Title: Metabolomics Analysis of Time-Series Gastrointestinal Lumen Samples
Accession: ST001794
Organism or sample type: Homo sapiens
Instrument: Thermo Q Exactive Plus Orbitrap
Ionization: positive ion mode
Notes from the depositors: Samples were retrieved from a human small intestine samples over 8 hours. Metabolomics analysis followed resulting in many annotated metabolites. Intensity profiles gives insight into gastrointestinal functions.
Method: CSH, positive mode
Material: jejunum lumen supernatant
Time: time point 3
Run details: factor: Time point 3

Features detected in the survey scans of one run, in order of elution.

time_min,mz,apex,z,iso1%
1.79,570.355,7.3e5,1,28
1.79,214.031,4.8e5,-,-
1.79,590.298,1.3e5,-,-
1.79,600.327,4.9e5,1,30
1.79,510.560,9.9e4,-,-
1.80,127.587,5.7e5,-,-
1.80,127.590,3.8e5,-,-
1.80,1041.689,2.7e5,1,69
1.80,536.373,1.6e5,-,-
1.80,594.310,1.5e5,-,-
1.80,228.233,1.0e5,-,-
1.81,506.362,3.3e5,1,35
1.81,325.236,1.6e5,-,-
1.81,127.838,1.5e5,-,-
1.81,668.315,1.3e5,-,-
1.81,232.115,1.1e5,-,-
1.83,402.359,1.9e5,-,-
1.83,183.194,1.1e5,-,-
1.83,304.301,3.7e5,1,21
1.83,590.384,2.6e5,1,34
1.83,521.346,1.7e5,-,-
1.83,648.470,1.2e5,-,-
1.83,324.291,1.2e5,-,-
1.84,604.444,3.6e5,1,50
1.85,468.311,2.0e5,-,-
1.85,220.052,1.1e5,-,-
1.86,135.102,6.2e5,1,12
1.86,144.983,2.9e5,-,-
1.86,183.102,1.2e5,-,-
1.86,542.444,1.2e5,-,-
1.87,544.423,2.1e5,1,36
1.87,298.348,1.4e5,-,-
1.88,454.391,5.7e5,1,27
1.88,498.417,4.2e5,1,40
1.88,477.320,3.0e5,1,26
1.88,464.315,2.7e5,-,-
1.88,367.286,2.6e5,-,-
1.88,512.433,2.5e5,1,22
1.88,455.337,2.5e5,1,23
1.88,468.407,2.2e5,1,17
